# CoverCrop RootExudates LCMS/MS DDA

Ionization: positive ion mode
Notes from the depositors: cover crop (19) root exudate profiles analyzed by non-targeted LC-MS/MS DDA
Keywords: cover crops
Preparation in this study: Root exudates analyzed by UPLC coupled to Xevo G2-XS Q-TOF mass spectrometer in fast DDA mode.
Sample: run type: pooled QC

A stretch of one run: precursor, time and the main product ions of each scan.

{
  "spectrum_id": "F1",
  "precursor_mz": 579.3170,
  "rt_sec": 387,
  "mz_array": [87.042, 89.062, 93.072, 99.014, 119.092, 121.067, 131.068, 131.134, 133.088, 147.083, 153.046, 165.096, 166.096, 166.134, 177.116, 209.116, 209.125, 298.058, 317.029, 354.055, 409.271, 435.783, 452.226, 457.328, 459.283, 464.187, 472.339, 499.314, 506.874, 518.266, 528.177, 562.242],
  "intensity_array": [1013, 1896, 1013, 1211, 881, 9999, 815, 1101, 5966, 1695, 837, 6806, 1055, 881, 1429, 1476, 1167, 859, 1079, 771, 1013, 859, 749, 947, 903, 749, 727, 1432, 1101, 749, 903, 969]
}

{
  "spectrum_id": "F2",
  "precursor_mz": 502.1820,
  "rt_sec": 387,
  "mz_array": [247.059, 305.103, 331.117, 361.157, 373.100, 403.100, 404.099, 404.113],
  "intensity_array": [343, 1168, 2636, 220, 206, 9999, 649, 294]
}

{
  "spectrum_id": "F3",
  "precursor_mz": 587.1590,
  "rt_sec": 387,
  "mz_array": [100.120, 114.093, 114.101, 143.106, 147.064, 149.023, 150.028, 157.052, 175.062, 184.071, 207.066, 208.066, 208.081, 215.092, 263.092, 264.204, 265.093, 265.106, 265.124, 277.074, 293.162, 310.170, 336.125, 343.238, 355.079, 381.116, 381.135, 381.442, 382.114, 404.678, 417.841, 451.902, 488.174, 529.150, 539.212, 570.434],
  "intensity_array": [357, 417, 227, 226, 447, 2846, 215, 629, 260, 226, 9999, 1036, 226, 209, 362, 561, 250, 485, 323, 226, 215, 266, 249, 317, 413, 998, 662, 419, 255, 289, 328, 306, 408, 442, 226, 442]
}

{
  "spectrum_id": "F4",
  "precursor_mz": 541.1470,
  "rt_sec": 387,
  "mz_array": [121.033, 149.027, 179.018, 179.041, 207.067, 207.083, 215.054, 224.173, 228.151, 229.049, 230.050, 245.120, 253.136, 265.106, 273.094, 305.099, 335.113, 338.252, 352.070, 368.678, 387.210, 393.156, 398.063, 404.138, 421.110, 422.115, 424.828, 434.328, 457.156, 479.268, 523.252, 524.274, 524.322, 532.276],
  "intensity_array": [577, 1551, 549, 561, 5351, 949, 659, 686, 522, 9999, 589, 535, 549, 1460, 1126, 1112, 799, 563, 577, 672, 672, 906, 659, 618, 6314, 1359, 604, 508, 590, 686, 878, 975, 563, 590]
}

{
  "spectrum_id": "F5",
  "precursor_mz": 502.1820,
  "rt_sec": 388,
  "mz_array": [247.065, 265.114, 305.090, 305.104, 331.118, 332.113, 403.100, 404.094, 404.114, 444.170],
  "intensity_array": [312, 355, 216, 651, 1410, 239, 9999, 501, 963, 203]
}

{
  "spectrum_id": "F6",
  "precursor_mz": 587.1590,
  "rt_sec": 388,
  "mz_array": [149.025, 149.048, 157.053, 184.076, 189.055, 207.067, 208.071, 215.093, 219.120, 228.162, 233.108, 247.098, 265.105, 265.116, 268.231, 277.080, 279.149, 287.223, 303.217, 309.158, 318.192, 331.090, 382.123, 386.219, 440.657, 488.137, 506.193, 526.342, 529.129, 552.181, 558.414, 566.755, 569.276, 571.406, 578.935, 587.164],
  "intensity_array": [2942, 383, 1248, 428, 330, 9999, 1043, 312, 366, 446, 374, 558, 633, 687, 606, 665, 321, 321, 1018, 339, 357, 508, 499, 624, 419, 704, 410, 366, 731, 499, 357, 330, 785, 401, 303, 1257]
}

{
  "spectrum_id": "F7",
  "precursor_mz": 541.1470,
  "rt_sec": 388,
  "mz_array": [83.089, 109.103, 112.110, 133.137, 145.086, 149.024, 185.059, 201.130, 207.066, 207.078, 215.151, 229.046, 229.068, 230.054, 252.095, 265.113, 266.215, 287.153, 305.102, 314.175, 338.251, 393.145, 394.158, 397.025, 415.269, 421.111, 421.127, 422.110, 441.298, 460.285, 488.871, 503.767, 518.783, 523.241, 523.370, 524.388],
  "intensity_array": [864, 473, 494, 463, 473, 1018, 442, 432, 2195, 728, 576, 9999, 463, 1297, 483, 628, 699, 463, 411, 421, 504, 497, 596, 648, 494, 2629, 1317, 608, 452, 421, 576, 535, 473, 637, 586, 421]
}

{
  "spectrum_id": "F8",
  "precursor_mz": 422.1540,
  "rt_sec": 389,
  "mz_array": [84.090, 95.090, 98.019, 98.026, 112.116, 116.032, 119.088, 121.027, 121.034, 139.080, 149.023, 149.033, 150.025, 157.105, 158.070, 180.107, 184.207, 189.059, 207.066, 208.073, 213.049, 219.174, 238.150, 241.075, 257.198, 257.207, 264.167, 278.073, 280.211, 292.198, 304.076, 313.232, 329.090, 341.181, 362.210, 377.148],
  "intensity_array": [413, 290, 945, 1960, 374, 258, 355, 333, 495, 290, 9999, 1478, 784, 329, 516, 810, 484, 316, 5156, 1097, 264, 684, 568, 271, 297, 381, 264, 290, 445, 555, 290, 368, 297, 361, 284, 611]
}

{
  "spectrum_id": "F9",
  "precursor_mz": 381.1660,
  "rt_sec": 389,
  "mz_array": [99.010, 105.031, 111.043, 123.119, 149.024, 150.029, 155.085, 157.049, 157.062, 161.062, 175.082, 189.050, 189.058, 199.105, 205.106, 207.066, 207.077, 231.115, 232.122, 241.096, 245.093, 247.096, 251.041, 256.144, 259.107, 273.188, 277.129, 282.250, 283.179, 299.144, 299.182, 300.132, 321.168, 321.193, 332.215, 341.168],
  "intensity_array": [2002, 461, 517, 484, 9999, 945, 472, 798, 1260, 529, 495, 808, 597, 472, 2047, 2710, 1473, 877, 517, 529, 484, 641, 461, 585, 989, 495, 663, 495, 484, 900, 742, 747, 517, 596, 506, 619]
}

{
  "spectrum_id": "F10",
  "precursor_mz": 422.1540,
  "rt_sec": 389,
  "mz_array": [98.019, 98.027, 111.083, 112.113, 149.024, 150.025, 153.129, 170.130, 180.101, 188.105, 189.057, 192.153, 198.122, 199.152, 202.061, 203.115, 206.116, 207.069, 208.075, 219.178, 247.101, 248.100, 250.220, 257.088, 275.195, 277.076, 278.073, 279.084, 285.027, 287.199, 324.163, 376.919, 378.254, 379.300, 404.225, 422.157],
  "intensity_array": [290, 979, 296, 585, 9999, 471, 262, 363, 549, 276, 256, 309, 249, 222, 235, 377, 303, 4758, 881, 2106, 283, 309, 269, 457, 498, 1036, 572, 316, 330, 276, 404, 235, 256, 229, 262, 528]
}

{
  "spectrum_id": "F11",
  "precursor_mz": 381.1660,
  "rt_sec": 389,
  "mz_array": [91.061, 92.059, 96.052, 99.003, 99.011, 100.119, 121.029, 121.038, 122.099, 134.104, 147.049, 149.025, 149.070, 150.024, 150.036, 157.049, 157.056, 179.138, 183.017, 189.042, 189.056, 189.068, 190.061, 193.094, 205.084, 205.107, 207.065, 207.076, 211.084, 211.122, 217.100, 244.129, 275.209, 317.176, 363.180, 364.290],
  "intensity_array": [475, 362, 354, 827, 984, 765, 773, 362, 435, 330, 362, 9999, 427, 829, 459, 899, 382, 330, 346, 378, 1279, 630, 378, 330, 370, 648, 1063, 1125, 338, 483, 451, 402, 829, 700, 346, 347]
}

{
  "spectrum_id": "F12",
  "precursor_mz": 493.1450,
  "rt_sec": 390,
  "mz_array": [149.025, 207.061, 207.071, 229.050, 229.068, 265.107, 266.112, 269.103, 327.142, 435.127],
  "intensity_array": [517, 748, 1203, 1060, 3108, 9999, 624, 448, 664, 1629]
}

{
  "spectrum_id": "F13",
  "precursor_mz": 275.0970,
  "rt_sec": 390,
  "mz_array": [77.034, 77.040, 79.055, 91.055, 95.089, 105.034, 105.041, 107.049, 111.080, 117.073, 119.085, 123.082, 128.058, 128.065, 129.068, 133.107, 137.064, 143.087, 145.029, 145.068, 155.087, 156.094, 157.101, 159.113, 168.097, 171.075, 183.117, 196.092, 201.125, 203.079, 203.090, 211.111, 211.121, 229.101, 230.096, 258.096],
  "intensity_array": [1346, 1809, 1841, 7695, 1959, 7548, 6176, 1654, 2110, 2863, 1909, 1250, 1741, 3003, 1919, 1421, 1468, 1455, 2204, 1841, 6069, 2036, 1590, 1567, 1409, 1545, 2500, 1411, 2512, 1986, 8012, 2273, 2167, 1250, 8544, 9999]
}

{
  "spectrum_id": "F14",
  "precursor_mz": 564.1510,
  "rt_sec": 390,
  "mz_array": [133.093, 149.020, 149.029, 207.066, 208.071, 265.109, 326.706, 355.082, 376.129, 402.267, 403.189, 413.123, 414.131, 483.133, 521.280],
  "intensity_array": [290, 1318, 340, 9999, 646, 222, 229, 455, 202, 283, 218, 3647, 749, 279, 290]
}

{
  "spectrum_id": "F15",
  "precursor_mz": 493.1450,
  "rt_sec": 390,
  "mz_array": [149.021, 149.028, 189.054, 207.064, 207.075, 208.075, 229.042, 229.068, 230.055, 230.073, 265.108, 266.113, 269.105, 327.141, 435.125, 435.143, 436.127],
  "intensity_array": [274, 322, 313, 1613, 568, 392, 724, 5199, 231, 360, 9999, 855, 710, 1164, 478, 327, 258]
}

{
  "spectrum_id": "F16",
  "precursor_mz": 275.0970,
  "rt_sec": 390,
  "mz_array": [77.040, 79.054, 81.071, 91.053, 91.061, 95.089, 105.031, 105.036, 105.074, 111.087, 117.074, 119.086, 141.073, 142.078, 143.088, 145.030, 145.068, 147.119, 155.089, 157.102, 159.078, 159.128, 161.140, 169.098, 183.111, 183.120, 187.083, 201.125, 203.082, 203.095, 211.102, 211.121, 229.163, 230.099, 258.093, 258.121],
  "intensity_array": [1531, 2309, 1744, 8339, 3210, 2236, 9999, 6806, 2225, 1573, 1893, 1803, 2878, 2162, 3144, 1991, 1597, 1548, 3318, 1720, 2912, 2347, 1499, 1548, 1540, 2397, 1892, 1946, 3134, 2546, 1597, 1671, 1548, 5673, 9189, 1793]
}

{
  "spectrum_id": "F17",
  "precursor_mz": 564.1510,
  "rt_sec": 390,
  "mz_array": [121.027, 141.088, 147.050, 149.024, 157.049, 207.068, 208.064, 208.076, 229.058, 229.160, 242.159, 247.094, 265.102, 283.177, 287.114, 294.143, 364.118, 366.983, 367.065, 381.104, 381.124, 413.125, 414.123, 414.136, 415.203, 415.964, 419.136, 435.262, 439.208, 451.231, 472.242, 479.134, 479.259, 491.215, 506.058, 521.355],
  "intensity_array": [335, 405, 405, 2477, 634, 9999, 948, 1310, 363, 335, 344, 545, 335, 308, 326, 344, 361, 467, 476, 352, 810, 6454, 762, 524, 335, 634, 713, 352, 427, 379, 396, 326, 864, 414, 485, 564]
}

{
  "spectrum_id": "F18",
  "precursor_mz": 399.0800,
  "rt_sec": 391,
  "mz_array": [121.030, 149.023, 149.032, 150.028, 189.053, 189.063, 193.050, 207.069, 224.173, 233.076, 272.129, 297.040, 298.047, 317.158, 341.066, 342.061, 342.074],
  "intensity_array": [467, 1888, 503, 516, 820, 1534, 3217, 252, 219, 340, 261, 3642, 456, 268, 9999, 643, 1282]
}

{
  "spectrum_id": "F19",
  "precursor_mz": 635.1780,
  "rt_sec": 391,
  "mz_array": [265.107, 273.107, 329.137, 330.142, 421.103, 421.118],
  "intensity_array": [323, 204, 9999, 845, 272, 317]
}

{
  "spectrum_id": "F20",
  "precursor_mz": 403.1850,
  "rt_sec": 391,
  "mz_array": [114.094, 121.032, 131.086, 136.069, 145.020, 149.021, 149.029, 171.005, 178.133, 181.165, 189.056, 197.075, 207.061, 207.068, 210.104, 213.128, 229.043, 233.155, 235.006, 237.113, 243.132, 257.100, 279.211, 304.229, 317.219, 319.196, 321.154, 321.193, 322.202, 326.292, 341.298, 343.154, 358.269, 361.204, 363.155, 385.324],
  "intensity_array": [4961, 3281, 3207, 2978, 3358, 2899, 4737, 5955, 3434, 3740, 6108, 2901, 3702, 3656, 5573, 2595, 9999, 2748, 3281, 5191, 2595, 3740, 2672, 5114, 5802, 2595, 4199, 7021, 2748, 2901, 2672, 2978, 3434, 2901, 5191, 3664]
}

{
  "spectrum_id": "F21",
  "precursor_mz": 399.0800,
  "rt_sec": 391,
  "mz_array": [91.062, 112.109, 115.060, 121.031, 130.064, 139.079, 143.092, 149.023, 150.028, 158.078, 182.164, 189.053, 189.064, 190.060, 191.171, 192.090, 193.051, 194.060, 207.062, 221.080, 225.131, 233.085, 238.134, 239.083, 253.124, 289.696, 297.039, 297.056, 298.042, 318.109, 318.146, 318.163, 321.115, 341.067, 342.071],
  "intensity_array": [366, 482, 231, 332, 251, 236, 332, 2707, 217, 274, 554, 918, 1373, 226, 318, 202, 3740, 295, 344, 226, 337, 411, 376, 207, 260, 207, 3786, 1542, 337, 564, 359, 327, 202, 9999, 1532]
}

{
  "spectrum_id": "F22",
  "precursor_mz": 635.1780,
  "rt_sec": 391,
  "mz_array": [114.103, 207.070, 265.105, 329.136, 330.139, 403.104, 421.115],
  "intensity_array": [200, 227, 335, 9999, 545, 209, 876]
}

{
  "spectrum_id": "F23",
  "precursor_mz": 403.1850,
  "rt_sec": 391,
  "mz_array": [93.039, 93.073, 112.113, 121.030, 133.065, 149.021, 149.031, 152.074, 159.991, 188.996, 191.113, 194.120, 195.893, 207.064, 229.040, 229.058, 229.066, 246.149, 261.210, 265.103, 286.191, 287.147, 287.171, 304.176, 312.156, 325.118, 326.291, 341.214, 345.183, 347.172, 358.253, 362.245, 367.214, 385.318, 403.185],
  "intensity_array": [1840, 3988, 3803, 2637, 1779, 2326, 7431, 1779, 3005, 2392, 3559, 2269, 4294, 6072, 2208, 1860, 1980, 2882, 1902, 2699, 2515, 2085, 4294, 5825, 2147, 2637, 2208, 2208, 3067, 4109, 2085, 3005, 1840, 4233, 9999]
}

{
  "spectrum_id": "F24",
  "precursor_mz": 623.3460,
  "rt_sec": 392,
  "mz_array": [89.061, 93.073, 117.092, 121.063, 121.069, 122.070, 131.074, 133.087, 147.086, 149.089, 165.092, 166.099, 177.118, 207.071, 209.120, 223.152, 231.144, 237.150, 265.104, 265.111, 266.105, 341.268, 432.706, 452.118, 565.272, 568.769, 569.299, 578.334, 605.343, 606.419, 606.479],
  "intensity_array": [3410, 2148, 656, 9999, 7514, 673, 1246, 8593, 2033, 688, 7587, 771, 1636, 1499, 2411, 688, 754, 705, 1271, 2917, 1066, 1672, 804, 688, 836, 688, 836, 804, 997, 771, 820]
}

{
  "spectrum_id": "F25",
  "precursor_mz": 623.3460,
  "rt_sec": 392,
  "mz_array": [89.060, 89.067, 93.071, 121.065, 121.070, 131.068, 133.087, 147.082, 149.025, 149.103, 163.119, 165.092, 171.086, 173.097, 177.114, 207.065, 207.076, 209.119, 235.112, 253.150, 256.212, 265.111, 266.104, 281.136, 366.246, 407.705, 412.179, 473.190, 536.235, 566.274, 573.338, 577.307, 588.374, 606.293, 615.957, 623.351],
  "intensity_array": [2629, 896, 876, 9999, 3637, 713, 7924, 1568, 628, 876, 728, 9296, 1144, 625, 3540, 1380, 773, 1857, 698, 1335, 728, 2273, 698, 757, 743, 728, 862, 624, 1025, 743, 594, 951, 1096, 639, 773, 3037]
}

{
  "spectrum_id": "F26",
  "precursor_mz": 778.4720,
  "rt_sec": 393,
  "mz_array": [81.071, 89.060, 99.039, 99.045, 99.091, 133.083, 133.091, 177.110, 221.142, 265.097, 265.110, 276.291, 319.186, 374.056, 374.828, 376.133, 397.131, 435.278, 448.252, 461.139, 524.692, 596.306, 629.207, 647.347, 650.284, 673.420, 675.099, 733.486, 743.442, 748.882, 755.307, 760.448, 761.431, 761.462, 761.485, 762.461],
  "intensity_array": [1093, 3377, 795, 1504, 1316, 912, 4845, 2083, 1093, 1300, 942, 795, 820, 894, 993, 1267, 795, 1217, 1068, 1415, 795, 894, 1068, 770, 795, 1043, 795, 820, 1143, 894, 1193, 820, 1710, 9999, 2160, 5501]
}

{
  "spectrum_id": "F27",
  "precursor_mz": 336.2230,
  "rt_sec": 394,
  "mz_array": [107.088, 136.074, 149.020, 179.131, 196.134, 197.142, 234.196, 262.213, 262.225, 290.211, 291.216, 291.226, 308.219, 308.234, 309.223, 318.240],
  "intensity_array": [224, 308, 255, 316, 273, 218, 213, 203, 423, 9999, 587, 515, 1652, 944, 336, 268]
}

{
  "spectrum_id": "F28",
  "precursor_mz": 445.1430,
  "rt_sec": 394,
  "mz_array": [83.088, 99.050, 100.111, 100.118, 110.058, 112.107, 114.093, 136.923, 147.114, 149.025, 151.112, 181.070, 181.076, 199.097, 207.069, 209.140, 233.987, 238.169, 241.155, 247.055, 259.180, 265.110, 271.124, 291.201, 297.241, 309.078, 344.094, 346.131, 346.185, 374.171, 385.239, 387.119, 409.278, 427.270, 428.320, 445.140],
  "intensity_array": [373, 469, 421, 680, 412, 402, 766, 594, 431, 948, 364, 555, 759, 383, 3535, 402, 575, 555, 489, 364, 364, 9999, 546, 450, 393, 364, 441, 728, 364, 441, 507, 364, 527, 680, 517, 632]
}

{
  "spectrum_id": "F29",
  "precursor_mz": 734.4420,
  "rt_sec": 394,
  "mz_array": [87.044, 89.062, 99.045, 99.082, 113.094, 117.056, 117.093, 133.087, 133.095, 133.108, 141.054, 143.110, 161.074, 161.084, 177.112, 205.109, 207.062, 221.137, 240.161, 265.112, 265.168, 266.160, 275.182, 319.206, 381.206, 432.725, 435.261, 461.142, 513.318, 562.381, 601.332, 634.291, 717.432, 718.425, 719.437, 734.443],
  "intensity_array": [487, 984, 6865, 399, 623, 2240, 419, 1334, 476, 390, 360, 701, 360, 555, 1159, 561, 516, 623, 487, 419, 380, 594, 370, 428, 428, 380, 604, 399, 584, 701, 448, 526, 9999, 2903, 370, 1706]
}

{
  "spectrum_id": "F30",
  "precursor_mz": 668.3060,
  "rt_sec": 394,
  "mz_array": [164.073, 229.052, 270.114, 283.159, 323.744, 393.086, 393.193, 409.148, 419.070, 428.214, 434.217, 450.257, 479.115, 481.704, 493.254, 520.766, 528.298, 533.207, 544.642, 553.220, 557.185, 557.200, 558.259, 570.156, 571.301, 574.228, 581.259, 587.299, 596.356, 628.350, 628.860, 629.347, 632.396, 649.503, 651.241, 659.767],
  "intensity_array": [4001, 2762, 4761, 3334, 4286, 2667, 3715, 2571, 3523, 2953, 4379, 3334, 3049, 2667, 3334, 4857, 2762, 2762, 2856, 4286, 3142, 5617, 2667, 2856, 3238, 2762, 2571, 2571, 3049, 9999, 4668, 6383, 2667, 2856, 4953, 4001]
}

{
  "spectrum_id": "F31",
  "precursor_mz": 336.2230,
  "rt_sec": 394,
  "mz_array": [91.059, 93.079, 95.090, 136.077, 137.085, 149.026, 153.053, 165.090, 179.132, 180.136, 190.060, 196.134, 244.176, 262.218, 267.098, 290.212, 291.218, 308.212, 308.229, 309.228],
  "intensity_array": [292, 269, 205, 203, 241, 540, 217, 277, 284, 300, 257, 237, 277, 290, 237, 9999, 1900, 608, 1301, 284]
}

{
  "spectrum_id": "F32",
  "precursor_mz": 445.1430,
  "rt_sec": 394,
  "mz_array": [65.040, 85.042, 114.088, 117.079, 125.092, 126.985, 130.082, 147.080, 149.031, 171.118, 175.079, 181.067, 183.127, 189.056, 195.075, 207.065, 226.068, 237.103, 262.231, 265.098, 265.110, 265.156, 266.115, 279.085, 280.247, 301.150, 305.103, 346.130, 347.148, 387.132, 402.277, 405.224, 427.340, 427.385, 428.275, 436.237],
  "intensity_array": [699, 535, 672, 782, 603, 535, 549, 562, 1207, 535, 864, 535, 933, 1439, 823, 2593, 480, 672, 494, 3112, 9999, 659, 850, 603, 795, 727, 686, 795, 878, 768, 507, 507, 535, 754, 521, 919]
}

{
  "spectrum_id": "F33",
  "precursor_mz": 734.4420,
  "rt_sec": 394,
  "mz_array": [73.029, 99.048, 99.080, 113.065, 117.057, 131.077, 133.086, 133.091, 161.090, 177.110, 187.135, 207.064, 207.089, 215.105, 231.161, 241.153, 275.187, 309.200, 381.213, 389.200, 391.237, 435.266, 456.188, 479.279, 511.256, 608.239, 619.350, 642.238, 656.234, 673.410, 697.313, 717.437, 718.422, 718.450, 718.476, 734.436],
  "intensity_array": [689, 9355, 1428, 771, 1245, 689, 1251, 2135, 1264, 2791, 1789, 673, 952, 673, 837, 591, 1510, 722, 952, 689, 852, 2479, 591, 1231, 574, 968, 673, 706, 804, 1313, 591, 9999, 2895, 1198, 558, 1785]
}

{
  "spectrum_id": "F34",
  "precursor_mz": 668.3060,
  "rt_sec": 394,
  "mz_array": [127.079, 131.090, 139.069, 181.084, 207.060, 215.057, 215.091, 232.137, 265.105, 265.138, 294.147, 337.139, 338.210, 358.183, 369.113, 406.241, 427.208, 431.202, 461.713, 462.144, 489.717, 524.170, 531.201, 550.768, 556.125, 569.151, 571.320, 604.387, 608.268, 609.295, 610.200, 660.923, 665.732],
  "intensity_array": [3537, 3903, 3537, 4634, 4634, 3903, 9875, 3658, 9392, 6462, 3537, 5000, 3658, 3903, 4268, 5120, 6096, 4879, 3537, 3779, 5365, 6338, 4024, 6951, 4145, 4024, 3658, 3537, 9020, 4024, 4024, 9999, 3779]
}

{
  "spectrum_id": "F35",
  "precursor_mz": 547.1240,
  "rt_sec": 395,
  "mz_array": [149.023, 149.031, 150.028, 207.067, 208.070, 297.041, 355.077, 355.090, 381.121, 413.122, 414.126],
  "intensity_array": [4951, 1526, 372, 9999, 726, 725, 514, 918, 361, 1576, 348]
}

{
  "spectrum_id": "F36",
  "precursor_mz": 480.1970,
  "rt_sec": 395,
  "mz_array": [91.057, 98.101, 121.030, 149.020, 149.029, 170.120, 171.047, 182.076, 189.049, 189.060, 190.066, 207.065, 208.071, 214.098, 216.107, 218.103, 228.165, 235.019, 247.091, 265.106, 265.119, 266.108, 266.118, 267.116, 275.078, 310.276, 363.107, 366.218, 370.213, 395.716, 436.133, 436.289, 437.317, 462.210, 462.240, 480.198],
  "intensity_array": [355, 241, 262, 1927, 962, 503, 508, 301, 488, 1349, 333, 9999, 1028, 362, 376, 284, 433, 248, 848, 4851, 2102, 1346, 411, 284, 291, 277, 340, 319, 454, 397, 255, 390, 326, 454, 269, 254]
}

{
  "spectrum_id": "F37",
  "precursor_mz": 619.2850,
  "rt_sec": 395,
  "mz_array": [114.092, 128.043, 149.025, 161.096, 207.065, 221.130, 222.121, 229.051, 232.169, 247.098, 250.126, 253.181, 265.109, 278.118, 279.140, 308.282, 317.169, 353.140, 361.139, 369.210, 376.689, 391.087, 402.223, 402.379, 425.338, 442.710, 480.656, 491.315, 495.189, 515.241, 518.313, 551.669, 578.883, 588.737, 590.336, 590.815],
  "intensity_array": [3223, 3614, 4620, 3418, 8398, 3809, 2929, 4881, 2734, 4394, 2832, 2832, 9999, 2734, 4100, 5566, 3223, 3710, 3710, 2832, 5076, 4785, 3028, 4491, 3223, 3124, 3124, 7618, 3418, 2929, 3905, 5175, 7618, 2929, 7618, 3710]
}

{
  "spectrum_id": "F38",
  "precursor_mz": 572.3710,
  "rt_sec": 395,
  "mz_array": [71.055, 100.113, 126.088, 126.093, 138.133, 207.069, 208.171, 209.175, 210.154, 215.055, 219.132, 226.185, 239.146, 259.136, 265.107, 273.103, 330.266, 346.160, 347.224, 347.234, 348.222, 393.770, 415.202, 430.100, 431.249, 461.316, 494.271, 494.306, 554.189, 554.372, 554.404, 554.438, 564.950],
  "intensity_array": [482, 300, 487, 204, 266, 404, 9999, 962, 204, 272, 238, 255, 249, 402, 317, 226, 215, 209, 331, 454, 249, 283, 209, 255, 209, 419, 260, 209, 226, 356, 922, 204, 221]
}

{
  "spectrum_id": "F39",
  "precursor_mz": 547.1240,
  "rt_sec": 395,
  "mz_array": [149.024, 150.024, 157.052, 207.067, 207.087, 208.067, 297.044, 355.080, 356.090, 413.123, 414.136, 436.212],
  "intensity_array": [4650, 287, 668, 9999, 234, 447, 426, 1231, 596, 983, 216, 285]
}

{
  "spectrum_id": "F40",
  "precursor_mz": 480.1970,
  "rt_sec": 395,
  "mz_array": [55.053, 98.100, 149.025, 150.030, 159.115, 171.039, 175.121, 177.134, 189.050, 207.067, 208.067, 209.048, 228.161, 247.100, 248.114, 256.076, 256.153, 265.104, 266.115, 288.167, 294.166, 318.215, 341.161, 358.721, 360.047, 366.151, 377.194, 380.140, 403.130, 415.816, 427.191, 439.212, 462.237, 462.270, 463.286, 472.255],
  "intensity_array": [400, 336, 3344, 482, 373, 673, 373, 373, 363, 9999, 873, 355, 536, 445, 464, 1154, 355, 5966, 900, 473, 318, 327, 400, 318, 327, 363, 309, 391, 300, 582, 363, 363, 427, 945, 382, 600]
}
